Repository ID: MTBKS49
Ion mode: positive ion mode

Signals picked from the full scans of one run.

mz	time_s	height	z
177.051	17	3.3e1	-
388.834	17	3.2e1	-
188.977	18	3.6e1	-
300.850	18	3.4e1	-
487.736	18	2.8e1	-
297.076	18	6.6e1	-
342.814	19	3.5e1	-
297.078	20	6.9e1	-
103.962	20	3.7e1	-
128.949	20	8.3e1	-
185.982	20	4.3e1	-
341.811	20	3.1e1	-
381.833	21	4.1e1	-
378.835	21	3.7e1	-
388.840	21	3.0e1	-
223.987	21	2.4e1	-
386.830	21	5.9e1	-
142.959	21	4.1e1	-
223.062	21	4.0e1	-
155.964	22	2.4e1	-
117.958	22	8.7e1	-
116.952	23	5.9e1	-
487.732	23	3.0e1	-
492.736	24	2.6e1	-
161.968	24	3.2e1	-
300.851	24	2.9e1	-
298.080	24	2.5e1	-
178.989	25	4.1e1	-
343.807	25	3.1e1	-
146.956	26	3.7e1	-
139.959	26	3.9e1	-
159.965	26	3.3e1	-
388.830	26	2.5e1	-
444.751	27	2.5e1	-
384.834	27	6.0e1	-
380.838	28	6.2e1	-
345.805	28	2.5e1	-
146.954	29	3.0e1	-
386.837	29	5.1e1	-
223.062	29	3.8e1	-
378.832	29	3.5e1	-
339.812	30	3.4e1	-
347.805	30	2.5e1	-
337.814	30	3.2e1	-
385.837	31	4.3e1	-
381.837	31	3.9e1	-
342.807	31	3.2e1	-
345.809	31	2.6e1	-
144.961	31	4.2e1	-
379.828	31	3.0e1	-
110.975	33	2.8e1	-
185.984	33	4.5e1	-
388.835	33	3.1e1	-
383.836	34	6.6e1	-
137.962	34	5.1e1	-
149.935	34	4.8e1	-
185.988	34	4.2e1	-
177.052	34	3.4e1	-
272.869	34	2.5e1	-
146.953	35	3.1e1	-
344.807	35	2.3e1	-
381.831	36	3.7e1	-
103.961	36	3.0e1	-
298.855	36	2.9e1	-
379.845	36	2.7e1	-
149.025	36	2.6e1	-
300.851	36	2.5e1	-
147.941	36	8.9e1	-
140.950	36	5.3e1	-
137.963	37	6.4e1	-
380.838	37	6.1e1	-
149.020	37	3.3e1	-
298.083	37	2.6e1	-
259.854	37	2.4e1	-
223.063	38	3.8e1	-
188.975	38	3.6e1	-
378.834	38	3.3e1	-
102.963	38	3.1e1	-
112.956	38	2.7e1	-
386.838	38	5.4e1	-
297.078	39	7.9e1	-
186.951	39	7.1e1	-
142.957	39	3.1e1	-
159.963	39	2.9e1	-
383.838	39	4.8e1	-
281.050	39	4.5e1	-
116.951	39	3.9e1	-
161.968	39	3.4e1	-
382.833	40	6.0e1	-
177.050	40	3.9e1	-
345.804	40	2.5e1	-
302.894	42	7.1e1	-
429.840	42	7.6e1	-
413.864	42	6.9e1	-
564.809	42	4.2e1	-
401.885	43	8.9e1	-
382.920	43	8.7e1	-
126.989	43	5.4e1	-
232.921	43	5.2e1	-
678.783	43	5.2e1	-
110.678	43	5.1e1	-
782.752	43	4.8e1	-
147.933	43	3.2e1	-
201.971	43	1.0e2	-
218.906	43	9.9e1	-
660.800	43	9.7e1	-
832.736	43	9.6e1	-
576.814	43	8.9e1	-
313.913	43	8.9e1	-
689.786	43	8.4e1	-
676.788	43	8.4e1	-
818.740	43	8.0e1	1
529.848	43	7.9e1	-
170.065	43	7.3e1	-
284.919	43	7.2e1	-
580.816	43	6.8e1	-
478.817	43	6.7e1	-
706.772	43	6.7e1	-
512.872	43	6.6e1	-
542.867	43	6.6e1	-
346.881	43	6.4e1	-
692.766	43	6.1e1	-
532.835	43	6.0e1	-
545.830	43	5.7e1	-
638.800	43	5.7e1	-
268.942	43	5.6e1	-
202.929	43	5.6e1	-
745.762	43	5.5e1	-
708.762	43	5.5e1	-
258.991	43	5.1e1	-
724.766	43	4.8e1	-
713.769	43	4.7e1	-
904.722	43	4.7e1	-
712.776	43	4.7e1	-
637.798	43	4.6e1	-
110.765	43	4.6e1	-
768.753	43	4.6e1	-
822.728	43	4.6e1	-
625.805	43	4.5e1	-
882.719	43	4.3e1	-
877.721	43	4.3e1	-
567.807	43	4.2e1	-
130.020	43	4.1e1	-
663.802	43	4.1e1	-
871.720	43	4.0e1	-
868.726	43	3.9e1	-
897.720	43	3.9e1	-
944.698	43	3.4e1	-
992.693	43	3.0e1	-
530.851	44	1.0e2	-
462.838	44	9.2e1	-
644.829	44	9.2e1	-
575.812	44	9.0e1	-
428.890	44	8.5e1	-
673.804	44	8.4e1	-
690.782	44	8.1e1	-
705.773	44	7.9e1	-
384.917	44	7.9e1	-
383.921	44	6.9e1	-
762.753	44	6.5e1	-
630.811	44	6.4e1	-
734.754	44	6.4e1	-
632.797	44	6.3e1	-
726.770	44	6.1e1	-
747.764	44	6.0e1	-
811.737	44	6.0e1	-
152.035	44	5.9e1	-
691.789	44	5.9e1	-
772.767	44	5.8e1	-
514.872	44	5.8e1	-
810.746	44	5.7e1	-
697.772	44	5.7e1	-
753.757	44	5.6e1	-
680.782	44	5.6e1	-
711.772	44	5.3e1	-
727.760	44	5.3e1	-
769.758	44	5.3e1	-
615.811	44	5.0e1	-
744.765	44	4.9e1	-
841.729	44	4.9e1	-
467.853	44	4.9e1	-
640.786	44	4.9e1	-
827.732	44	4.2e1	-
763.746	44	4.2e1	-
875.724	44	4.1e1	-
739.764	44	4.0e1	-
934.713	44	3.9e1	-
143.959	44	3.9e1	-
736.755	44	3.7e1	-
866.717	44	3.4e1	-
560.821	44	1.0e2	1
215.920	44	8.8e1	-
817.743	44	6.2e1	-
623.797	44	6.0e1	-
784.744	44	5.2e1	-
835.727	44	5.1e1	1
733.760	44	5.0e1	-
771.760	44	4.6e1	-
883.721	44	4.6e1	-
602.802	44	3.8e1	-
919.720	44	3.7e1	-
715.771	44	3.7e1	-
102.971	44	3.6e1	-
129.980	44	3.3e1	-
675.787	45	6.7e1	-
775.749	45	6.6e1	-
850.720	45	4.5e1	-
581.808	45	4.4e1	-
1085.472	47	8.1e1	-
1310.362	47	8.0e1	-
1258.386	47	7.9e1	-
1208.417	48	1.0e2	-
1414.327	48	9.3e1	-
1366.346	48	9.3e1	-
1146.447	48	9.1e1	-
1198.432	48	9.1e1	-
1294.378	48	8.7e1	-
1416.316	48	8.6e1	-
1418.321	48	8.4e1	-
1388.317	48	8.4e1	-
1328.363	48	8.3e1	-
1354.343	48	8.3e1	-
1460.303	48	7.6e1	-
1352.352	48	7.6e1	-
1370.344	48	7.3e1	-
1240.401	48	7.3e1	-
1302.378	48	9.6e1	-
1086.458	48	9.1e1	-
1150.446	48	9.0e1	-
1356.352	48	8.9e1	-
1230.416	48	8.9e1	-
1360.349	48	8.8e1	-
1398.323	48	8.0e1	-
1247.405	48	7.4e1	-
1438.299	49	8.3e1	-
1283.401	49	8.0e1	-
1057.501	49	7.7e1	-
1169.444	49	7.0e1	-
1452.308	49	9.4e1	-
1023.490	49	9.0e1	-
1184.453	49	8.7e1	-
1315.365	49	8.5e1	-
1456.299	49	8.1e1	-
1142.462	49	6.6e1	-
911.554	50	1.0e2	-
1234.408	50	9.6e1	-
815.661	50	5.1e1	-
214.837	50	4.2e1	-
423.914	50	4.1e1	-
120.064	51	8.6e1	-
968.572	51	7.8e1	-
219.023	51	7.3e1	-
463.822	51	4.8e1	-
186.013	51	3.9e1	-
839.612	51	2.9e1	-
353.919	51	2.6e1	-
102.054	51	8.8e1	-
930.622	51	7.6e1	-
1031.566	51	7.3e1	-
1071.530	51	5.5e1	-
261.925	51	4.4e1	-
285.006	51	3.4e1	-
517.688	52	9.5e1	-
679.645	52	6.3e1	-
780.590	52	5.9e1	-
324.918	52	5.8e1	-
214.840	52	5.1e1	-
524.867	52	4.2e1	-
395.045	52	3.4e1	-
215.014	52	2.8e1	-
455.106	52	9.6e1	-
513.118	52	5.5e1	-
373.024	52	3.9e1	-
174.888	52	3.6e1	-
353.078	53	7.7e1	-
302.019	53	3.6e1	-
293.059	54	6.0e1	-
701.854	55	7.2e1	-
644.074	55	6.3e1	-
786.875	55	4.5e1	-
127.035	55	2.7e1	-
653.990	55	2.4e1	-
249.032	56	8.5e1	-
989.959	56	6.8e1	-
651.888	56	6.5e1	-
134.044	56	5.1e1	-
247.043	56	4.7e1	-
184.014	56	4.2e1	-
858.070	56	3.9e1	-
1057.923	56	3.4e1	-
527.972	56	9.6e1	-
210.937	56	6.0e1	-
622.075	56	3.0e1	-
943.016	56	2.6e1	-
189.035	56	2.5e1	-
598.918	56	2.5e1	-
410.062	57	7.4e1	-
665.932	57	5.1e1	-
141.015	57	7.7e1	-
147.929	57	3.5e1	-
992.967	58	5.2e1	-
179.048	58	4.7e1	-
182.028	58	1.0e2	-
802.133	58	8.1e1	-
857.066	58	7.2e1	-
557.106	58	7.0e1	-
899.042	58	5.5e1	-
545.117	58	4.8e1	-
332.129	58	4.4e1	-
490.014	58	4.3e1	-
652.219	58	4.3e1	-
921.012	58	4.2e1	-
377.039	58	3.9e1	-
919.030	58	3.6e1	-
498.988	58	3.0e1	-
149.021	58	2.8e1	-
124.038	58	2.4e1	-
931.012	59	1.0e2	1
664.105	59	9.2e1	-
460.022	59	8.7e1	-
914.034	59	8.4e1	-
438.048	59	8.4e1	-
584.119	59	8.2e1	-
344.077	59	8.1e1	-
819.092	59	7.9e1	1
505.147	59	6.6e1	-
795.130	59	6.2e1	-
871.039	59	6.1e1	-
804.119	59	6.1e1	-
704.042	59	6.1e1	-
929.009	59	4.9e1	-
128.052	59	4.3e1	-
1078.061	59	4.1e1	-
842.069	59	3.8e1	-
340.083	59	3.6e1	-
610.030	59	3.1e1	-
1463.972	59	3.0e1	-
1374.011	59	2.8e1	-
337.086	59	2.6e1	-
974.951	59	9.8e1	1
839.065	59	9.4e1	-
184.017	59	7.7e1	-
571.085	59	7.5e1	-
132.046	59	6.2e1	-
686.011	59	6.1e1	-
496.983	59	5.3e1	-
297.078	59	4.8e1	-
938.986	59	4.7e1	-
400.047	59	4.2e1	-
681.132	59	4.0e1	-
462.170	59	3.8e1	-
923.001	59	3.5e1	-
594.063	59	3.2e1	-
1465.973	59	3.2e1	-
596.915	59	3.2e1	-
596.926	60	4.2e1	-
591.068	60	3.5e1	-
673.993	60	3.3e1	-
127.038	60	3.2e1	-
594.915	60	5.0e1	-
414.009	60	3.8e1	-
494.979	61	6.6e1	-
627.987	61	4.6e1	-
416.004	61	2.3e1	-
462.021	62	8.7e1	-
304.145	62	4.1e1	-
297.081	62	5.1e1	-
223.062	62	2.3e1	-
533.058	63	1.0e2	-
160.949	63	3.6e1	-
538.869	63	2.4e1	-
203.967	64	3.2e1	-
157.013	64	2.4e1	-
717.999	64	2.4e1	-
117.958	64	2.4e1	-
366.971	64	3.7e1	-
335.974	64	2.9e1	-
371.007	64	2.5e1	-
201.970	65	6.8e1	-
411.012	65	3.6e1	-
234.960	65	4.5e1	-
100.506	65	2.6e1	-
273.965	66	3.9e1	-
384.834	66	3.2e1	-
393.974	66	3.0e1	-
138.973	66	2.5e1	-
304.140	66	3.4e1	-
154.964	66	3.0e1	-
140.995	67	9.3e1	-
172.974	67	5.9e1	-
336.964	67	3.0e1	-
235.965	67	2.9e1	-
380.835	67	3.6e1	-
243.970	67	3.3e1	-
289.979	67	3.1e1	-
250.965	68	4.9e1	-
381.850	68	2.6e1	-
357.954	69	2.9e1	-
328.959	69	5.8e1	-
382.967	69	5.2e1	-
